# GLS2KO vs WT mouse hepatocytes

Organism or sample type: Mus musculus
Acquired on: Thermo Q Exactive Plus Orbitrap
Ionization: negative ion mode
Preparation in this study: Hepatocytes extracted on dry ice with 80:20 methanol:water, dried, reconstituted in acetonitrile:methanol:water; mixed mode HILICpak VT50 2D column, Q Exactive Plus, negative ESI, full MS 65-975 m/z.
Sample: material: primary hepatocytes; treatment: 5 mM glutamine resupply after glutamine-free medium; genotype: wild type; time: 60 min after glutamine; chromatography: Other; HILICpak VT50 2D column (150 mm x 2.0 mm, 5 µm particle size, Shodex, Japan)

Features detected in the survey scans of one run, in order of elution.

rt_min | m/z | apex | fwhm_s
21.63 | 296.617 | 6.0e4 | 19
21.63 | 126.885 | 5.8e4 | 13
21.65 | 83.025 | 1.2e5 | 16
21.65 | 92.025 | 8.5e4 | 98
21.66 | 316.948 | 8.5e4 | 5
21.66 | 96.960 | 5.0e4 | 69
21.67 | 126.759 | 2.9e5 | 6
21.69 | 126.759 | 3.0e5 | 5
21.69 | 76.012 | 7.6e4 | 37
21.72 | 126.952 | 5.4e4 | 16
21.77 | 126.885 | 7.2e4 | 11
21.77 | 126.926 | 5.1e4 | 12
21.78 | 126.213 | 5.7e4 | 19
21.78 | 185.057 | 5.0e4 | 21
21.79 | 126.759 | 9.7e4 | 6
21.79 | 127.602 | 5.7e4 | 17
21.81 | 126.925 | 8.0e4 | 14
21.82 | 127.051 | 3.1e5 | 7
21.82 | 203.068 | 9.9e4 | 21
21.82 | 225.049 | 4.9e4 | 22
21.84 | 126.759 | 3.2e5 | 5
21.84 | 142.051 | 5.8e4 | 297
21.85 | 91.004 | 1.6e5 | 12
21.87 | 127.051 | 3.0e5 | 4
21.88 | 72.993 | 8.8e4 | 8
21.91 | 91.004 | 1.6e5 | 9
21.91 | 126.858 | 6.5e4 | 18
21.96 | 127.051 | 3.0e5 | 4
21.96 | 126.859 | 5.9e4 | 5
22.00 | 140.012 | 2.4e5 | 22
22.00 | 126.858 | 4.6e4 | 7
22.05 | 127.602 | 5.4e4 | 3
22.05 | 76.012 | 5.1e4 | 5
22.06 | 91.004 | 1.6e5 | 3
22.06 | 264.817 | 7.4e4 | 58
22.06 | 207.999 | 6.2e4 | 22
22.07 | 211.883 | 9.0e4 | 63
22.07 | 99.050 | 8.0e4 | 6
22.07 | 126.214 | 5.5e4 | 13
22.07 | 98.848 | 5.5e4 | 8
22.09 | 126.760 | 7.5e4 | 6
22.10 | 126.759 | 2.7e5 | 6
22.13 | 72.993 | 8.4e4 | 7
22.15 | 126.925 | 4.9e4 | 9
22.16 | 126.952 | 4.9e4 | 9
22.16 | 126.885 | 4.5e4 | 6
22.21 | 91.004 | 1.6e5 | 11
22.21 | 83.025 | 1.2e5 | 16
22.21 | 184.864 | 9.3e4 | 4
22.21 | 76.012 | 6.0e4 | 4
22.21 | 127.602 | 5.2e4 | 10
22.21 | 99.050 | 4.7e4 | 4
22.21 | 74.025 | 4.5e4 | 36
22.22 | 126.759 | 3.0e5 | 4
22.22 | 102.957 | 8.6e4 | 4
22.22 | 126.885 | 5.3e4 | 5
22.27 | 126.926 | 5.0e4 | 5
22.28 | 126.885 | 5.5e4 | 11
22.28 | 76.012 | 5.4e4 | 5
22.30 | 91.004 | 1.5e5 | 5
22.30 | 92.025 | 7.6e4 | 9
22.30 | 72.993 | 6.3e4 | 9
22.30 | 126.925 | 5.1e4 | 12
22.33 | 83.025 | 1.2e5 | 12
22.37 | 91.004 | 1.7e5 | 9
22.37 | 292.773 | 1.5e5 | 57
22.37 | 248.960 | 1.3e5 | 58
22.37 | 262.880 | 5.3e4 | 59
22.39 | 142.996 | 1.2e5 | 38
22.39 | 126.951 | 5.0e4 | 8
22.42 | 250.840 | 2.8e5 | 56
22.42 | 127.602 | 5.5e4 | 5
22.43 | 224.903 | 1.7e5 | 50
22.43 | 126.760 | 8.2e4 | 12
22.43 | 126.858 | 5.4e4 | 11
22.43 | 220.887 | 4.6e4 | 58
22.43 | 304.115 | 4.4e4 | 21
22.52 | 99.050 | 5.6e4 | 3
22.54 | 98.025 | 1.7e5 | 32
22.55 | 160.062 | 1.8e5 | 13
22.55 | 127.052 | 1.4e5 | 4
22.55 | 246.864 | 1.4e5 | 6
22.55 | 83.025 | 1.3e5 | 4
22.55 | 72.993 | 1.2e5 | 4
22.55 | 254.927 | 8.0e4 | 4
22.55 | 173.101 | 7.3e4 | 270
22.55 | 145.051 | 6.9e4 | 8
22.55 | 232.945 | 6.6e4 | 5
22.55 | 126.925 | 5.9e4 | 4
22.55 | 131.035 | 5.6e4 | 6
22.55 | 229.119 | 5.0e4 | 20
22.57 | 270.812 | 2.4e5 | 5
22.57 | 119.035 | 1.2e5 | 8
22.57 | 356.897 | 9.5e4 | 4
22.57 | 294.036 | 5.7e4 | 6
22.57 | 127.602 | 5.6e4 | 8
22.57 | 126.213 | 5.6e4 | 10
22.57 | 126.952 | 5.2e4 | 12
22.58 | 127.051 | 3.1e5 | 4
22.58 | 284.916 | 8.3e4 | 6
22.58 | 370.913 | 6.1e4 | 4
22.60 | 456.847 | 4.6e4 | 5
22.61 | 316.021 | 7.5e4 | 7
22.61 | 318.018 | 4.5e4 | 7
22.62 | 91.004 | 1.7e5 | 35
22.62 | 99.050 | 1.1e5 | 7
22.64 | 97.067 | 1.0e5 | 8
22.65 | 100.953 | 1.6e5 | 45
22.65 | 126.884 | 4.3e4 | 18
22.67 | 404.054 | 5.5e4 | 23
22.68 | 327.982 | 9.5e4 | 17
22.70 | 126.760 | 2.2e5 | 6
22.70 | 96.873 | 1.3e5 | 9
22.70 | 99.050 | 1.2e5 | 5
22.70 | 98.849 | 1.0e5 | 9
22.71 | 510.859 | 1.0e5 | 19
22.73 | 158.925 | 1.5e5 | 9
22.73 | 196.951 | 1.4e5 | 19
22.73 | 370.032 | 8.8e4 | 32
22.73 | 390.901 | 6.4e4 | 16
22.73 | 428.857 | 4.8e4 | 20
22.73 | 126.952 | 4.6e4 | 5
22.74 | 96.872 | 1.4e5 | 19
22.74 | 178.940 | 8.7e4 | 16
22.74 | 126.925 | 7.0e4 | 16
22.74 | 330.880 | 5.2e4 | 26
22.74 | 102.950 | 4.6e4 | 35
22.75 | 127.051 | 3.2e5 | 5
22.75 | 99.050 | 1.5e5 | 4
22.75 | 101.050 | 4.7e4 | 5
22.75 | 195.225 | 4.4e4 | 6
22.77 | 98.974 | 2.3e5 | 13
22.77 | 69.009 | 1.5e5 | 17
22.77 | 272.054 | 9.8e4 | 38
22.77 | 286.010 | 9.2e4 | 25
22.77 | 142.975 | 6.4e4 | 25
22.78 | 198.918 | 2.5e5 | 53
22.80 | 126.952 | 5.1e4 | 9
22.81 | 126.885 | 8.8e4 | 4
22.81 | 126.926 | 6.5e4 | 3
22.83 | 434.865 | 2.1e5 | 39
22.83 | 532.841 | 2.1e5 | 37
22.83 | 342.926 | 1.4e5 | 31
22.83 | 630.821 | 1.1e5 | 27
22.83 | 652.803 | 7.8e4 | 38
22.83 | 369.954 | 6.5e4 | 19
22.83 | 296.895 | 4.9e4 | 18
22.84 | 271.995 | 2.0e5 | 34
22.84 | 69.009 | 1.3e5 | 5
22.84 | 273.992 | 1.2e5 | 31
22.84 | 126.031 | 7.5e4 | 211
22.84 | 288.007 | 5.4e4 | 25
22.86 | 300.954 | 5.3e4 | 36
22.87 | 127.051 | 2.5e5 | 14
22.87 | 97.067 | 1.2e5 | 7
22.87 | 126.760 | 5.9e4 | 6
22.93 | 114.936 | 2.1e5 | 133
22.93 | 554.825 | 7.6e4 | 53
22.93 | 126.858 | 5.6e4 | 10
22.93 | 750.783 | 4.7e4 | 37
23.00 | 217.836 | 9.3e4 | 43
23.00 | 126.859 | 4.3e4 | 5
23.03 | 126.760 | 1.0e5 | 4
23.03 | 98.849 | 5.3e4 | 4
23.08 | 69.009 | 1.4e5 | 14
23.09 | 98.974 | 1.0e5 | 12
23.09 | 126.885 | 5.1e4 | 9
23.11 | 72.993 | 1.0e5 | 3
23.11 | 116.935 | 9.6e4 | 24
23.12 | 318.018 | 5.9e4 | 18
23.15 | 336.888 | 1.6e5 | 60
23.16 | 126.759 | 3.1e5 | 4
23.16 | 127.051 | 2.9e5 | 4
23.16 | 91.004 | 1.7e5 | 14
23.16 | 144.067 | 1.6e5 | 12
23.16 | 190.885 | 1.5e5 | 45
23.16 | 101.024 | 1.4e5 | 59
23.16 | 72.993 | 1.3e5 | 17
23.16 | 316.021 | 1.1e5 | 20
23.16 | 97.067 | 9.9e4 | 4
23.16 | 172.010 | 7.6e4 | 18
23.16 | 343.020 | 6.5e4 | 15
23.16 | 100.842 | 4.8e4 | 4
23.16 | 126.885 | 4.7e4 | 6
23.16 | 101.049 | 4.3e4 | 4
23.18 | 121.030 | 1.9e5 | 4
23.18 | 69.009 | 1.4e5 | 9
23.18 | 98.025 | 1.3e5 | 29
23.18 | 122.976 | 6.2e4 | 14
23.19 | 147.030 | 3.3e5 | 4
23.19 | 202.072 | 1.8e5 | 4
23.19 | 130.087 | 1.5e5 | 5
23.19 | 171.066 | 7.5e4 | 4
23.19 | 101.061 | 7.1e4 | 4
23.19 | 187.098 | 4.7e4 | 6
23.19 | 73.030 | 4.5e4 | 4
23.19 | 173.082 | 4.4e4 | 5
23.24 | 127.051 | 2.3e5 | 4
23.24 | 298.919 | 1.6e5 | 12
23.24 | 388.943 | 9.4e4 | 21
23.24 | 238.994 | 5.9e4 | 10
23.24 | 226.830 | 5.1e4 | 35
23.25 | 98.848 | 1.1e5 | 3
23.25 | 290.965 | 8.9e4 | 17
23.25 | 126.885 | 7.0e4 | 12
23.25 | 126.858 | 5.8e4 | 6
23.27 | 254.817 | 3.3e5 | 13
23.27 | 313.891 | 1.6e5 | 12
23.27 | 126.925 | 6.4e4 | 6
23.27 | 486.919 | 5.1e4 | 21
23.28 | 128.035 | 1.3e5 | 65
23.31 | 101.024 | 1.3e5 | 34
23.31 | 126.884 | 1.0e5 | 3
23.31 | 126.925 | 9.3e4 | 3
23.33 | 126.858 | 6.8e4 | 12
23.33 | 126.213 | 6.6e4 | 6
23.33 | 127.602 | 6.4e4 | 7
23.34 | 345.974 | 1.5e5 | 28
23.34 | 356.897 | 1.3e5 | 34
23.34 | 99.050 | 1.2e5 | 8
23.34 | 384.929 | 6.1e4 | 17
23.34 | 456.847 | 4.8e4 | 39
23.34 | 127.254 | 4.7e4 | 12
23.35 | 370.913 | 1.4e5 | 19
23.35 | 126.952 | 6.8e4 | 16
23.40 | 69.009 | 1.3e5 | 10
23.40 | 76.012 | 1.1e5 | 29
23.40 | 128.960 | 7.8e4 | 113
23.40 | 97.067 | 6.7e4 | 8
23.44 | 127.052 | 1.2e5 | 29
23.44 | 284.916 | 9.1e4 | 42
23.47 | 72.993 | 1.2e5 | 5
23.50 | 126.858 | 5.8e4 | 7
23.50 | 464.800 | 5.3e4 | 20
23.52 | 126.760 | 8.9e4 | 5
23.52 | 366.823 | 5.4e4 | 31
23.52 | 344.841 | 5.2e4 | 29
23.53 | 127.052 | 3.2e5 | 3
23.53 | 246.864 | 2.0e5 | 38
23.53 | 91.004 | 1.7e5 | 10
23.53 | 89.024 | 1.4e5 | 45
23.53 | 69.009 | 1.3e5 | 18
23.53 | 83.025 | 1.3e5 | 45
23.53 | 133.014 | 8.6e4 | 20
23.53 | 232.945 | 7.9e4 | 39
23.53 | 99.050 | 5.3e4 | 4
23.53 | 126.556 | 5.0e4 | 9
23.55 | 146.046 | 2.2e5 | 3
23.55 | 98.848 | 1.0e5 | 7
23.55 | 254.926 | 8.7e4 | 34
23.55 | 126.886 | 8.6e4 | 4
23.55 | 294.036 | 7.0e4 | 40
23.55 | 159.011 | 5.1e4 | 18
23.55 | 96.872 | 4.6e4 | 18
23.59 | 91.004 | 1.7e5 | 5
23.59 | 72.993 | 1.3e5 | 17
23.59 | 76.012 | 1.0e5 | 21
23.59 | 98.025 | 1.0e5 | 148
23.59 | 75.075 | 6.8e4 | 11
23.60 | 126.760 | 1.4e5 | 4
23.62 | 126.760 | 1.9e5 | 6
23.62 | 126.858 | 6.7e4 | 5
23.62 | 126.953 | 4.5e4 | 5
23.63 | 126.925 | 6.3e4 | 11
23.70 | 126.884 | 5.4e4 | 10
23.73 | 126.885 | 7.2e4 | 12
23.74 | 69.009 | 1.3e5 | 11
23.74 | 98.848 | 7.4e4 | 6
23.74 | 127.602 | 5.6e4 | 5
23.74 | 126.213 | 5.5e4 | 5
23.74 | 74.942 | 5.0e4 | 9
23.75 | 126.760 | 1.0e5 | 3
23.78 | 91.004 | 1.7e5 | 12
23.78 | 126.925 | 8.0e4 | 4
23.78 | 126.885 | 7.2e4 | 5
23.78 | 126.858 | 5.0e4 | 3
23.80 | 126.952 | 6.6e4 | 26
23.81 | 127.052 | 9.0e4 | 9
23.83 | 126.858 | 6.0e4 | 7
23.86 | 164.957 | 2.3e5 | 8
23.86 | 160.062 | 1.1e5 | 158
23.92 | 72.993 | 1.0e5 | 6
23.92 | 202.072 | 5.4e4 | 12
23.95 | 126.858 | 5.4e4 | 7
23.96 | 126.760 | 1.5e5 | 4
23.96 | 71.014 | 1.3e5 | 4
23.96 | 252.973 | 6.1e4 | 13
23.98 | 89.024 | 3.0e5 | 12
23.98 | 289.018 | 1.3e5 | 9
23.98 | 200.989 | 4.6e4 | 12
23.99 | 260.927 | 2.3e5 | 8
24.01 | 132.857 | 1.5e5 | 7
24.01 | 71.014 | 1.2e5 | 5
24.02 | 72.993 | 1.4e5 | 12
24.04 | 222.984 | 1.5e5 | 12
24.04 | 201.002 | 6.5e4 | 12
24.04 | 126.884 | 5.7e4 | 3
24.04 | 126.858 | 5.7e4 | 4
24.04 | 87.009 | 4.7e4 | 20
24.05 | 69.009 | 1.2e5 | 11
24.05 | 126.885 | 6.9e4 | 7
24.12 | 91.004 | 1.5e5 | 4
24.15 | 69.009 | 1.4e5 | 19
24.17 | 126.885 | 8.6e4 | 13
24.18 | 323.029 | 9.5e4 | 13
24.18 | 72.993 | 8.6e4 | 15
24.20 | 126.926 | 6.7e4 | 8
24.21 | 127.602 | 4.8e4 | 4
24.23 | 126.214 | 5.0e4 | 5
24.27 | 126.760 | 1.3e5 | 7
24.27 | 126.925 | 7.2e4 | 5
24.27 | 126.952 | 6.0e4 | 8
24.29 | 99.050 | 5.5e4 | 4
24.30 | 83.025 | 1.2e5 | 8
24.30 | 98.848 | 6.6e4 | 6
24.32 | 91.004 | 1.5e5 | 7
24.35 | 126.859 | 5.2e4 | 3
24.36 | 128.035 | 2.8e5 | 23
24.36 | 78.959 | 5.3e4 | 18
24.38 | 189.060 | 3.2e5 | 10
24.39 | 315.969 | 2.5e5 | 8
24.39 | 256.044 | 1.2e5 | 13
24.39 | 76.012 | 5.5e4 | 5
24.42 | 144.067 | 2.4e5 | 176
24.42 | 210.039 | 1.7e5 | 12
24.42 | 337.951 | 1.4e5 | 13
24.42 | 278.026 | 1.2e5 | 12
24.42 | 170.046 | 8.4e4 | 8
24.42 | 359.933 | 5.4e4 | 13
24.42 | 399.103 | 4.5e4 | 10
24.48 | 127.051 | 2.6e5 | 3
24.48 | 126.951 | 5.5e4 | 4
24.49 | 72.993 | 7.7e4 | 6
24.51 | 91.004 | 1.6e5 | 10
24.51 | 126.858 | 5.9e4 | 8
24.57 | 91.004 | 1.5e5 | 4
24.57 | 126.924 | 6.3e4 | 4
24.58 | 98.848 | 4.3e4 | 9
24.60 | 126.885 | 7.1e4 | 10
24.60 | 126.952 | 6.8e4 | 11
24.61 | 166.996 | 5.1e4 | 6
24.61 | 126.556 | 4.3e4 | 9
24.62 | 69.009 | 1.4e5 | 46
24.62 | 89.025 | 1.3e5 | 34
24.62 | 72.993 | 9.6e4 | 10
24.62 | 159.979 | 9.0e4 | 94
24.64 | 126.760 | 6.3e4 | 3
24.67 | 147.030 | 1.6e5 | 12
24.67 | 126.925 | 7.0e4 | 6
24.68 | 83.025 | 1.3e5 | 39
24.68 | 126.925 | 6.7e4 | 18
24.68 | 126.885 | 6.5e4 | 6
24.68 | 127.603 | 6.2e4 | 4
24.68 | 126.214 | 6.0e4 | 9
24.68 | 229.012 | 4.5e4 | 14
24.70 | 101.024 | 2.6e5 | 32
24.70 | 127.602 | 6.1e4 | 10
24.71 | 126.952 | 6.1e4 | 4
24.73 | 126.857 | 4.6e4 | 9
24.73 | 126.884 | 4.4e4 | 4
24.74 | 126.925 | 7.8e4 | 4
24.74 | 294.909 | 6.7e4 | 23
24.79 | 72.993 | 8.0e4 | 23
24.79 | 126.926 | 6.9e4 | 5
24.79 | 126.885 | 6.9e4 | 5
24.80 | 91.004 | 1.7e5 | 22
24.83 | 166.996 | 1.2e5 | 22
24.83 | 234.984 | 6.9e4 | 25
24.83 | 98.848 | 4.5e4 | 4
24.85 | 226.966 | 8.4e4 | 97
24.85 | 126.858 | 6.8e4 | 18
24.89 | 126.952 | 6.0e4 | 13
24.89 | 126.885 | 4.6e4 | 7
24.92 | 126.884 | 5.9e4 | 7
24.93 | 102.056 | 3.1e5 | 104
24.93 | 114.989 | 6.7e4 | 93
24.95 | 160.976 | 9.4e4 | 93
24.95 | 99.050 | 6.5e4 | 4
24.99 | 126.952 | 6.5e4 | 13
25.02 | 76.012 | 6.7e4 | 5
25.05 | 126.885 | 7.3e4 | 4
25.06 | 126.925 | 7.1e4 | 9
25.08 | 127.602 | 5.2e4 | 10
25.09 | 126.759 | 2.1e5 | 3
25.09 | 96.970 | 1.2e5 | 28
25.09 | 126.214 | 5.8e4 | 9
25.11 | 91.004 | 1.8e5 | 6
25.11 | 72.993 | 9.6e4 | 10
25.12 | 89.024 | 1.1e5 | 8
25.12 | 126.885 | 7.8e4 | 8
25.14 | 292.773 | 1.3e5 | 98
25.14 | 264.817 | 5.1e4 | 87
25.18 | 127.052 | 2.2e5 | 5
25.18 | 69.009 | 1.0e5 | 3
25.20 | 126.759 | 2.8e5 | 3
25.20 | 91.004 | 1.4e5 | 5
25.21 | 184.864 | 1.7e5 | 3
25.21 | 248.960 | 1.6e5 | 4
25.21 | 104.954 | 1.3e5 | 4
25.21 | 180.973 | 1.1e5 | 3
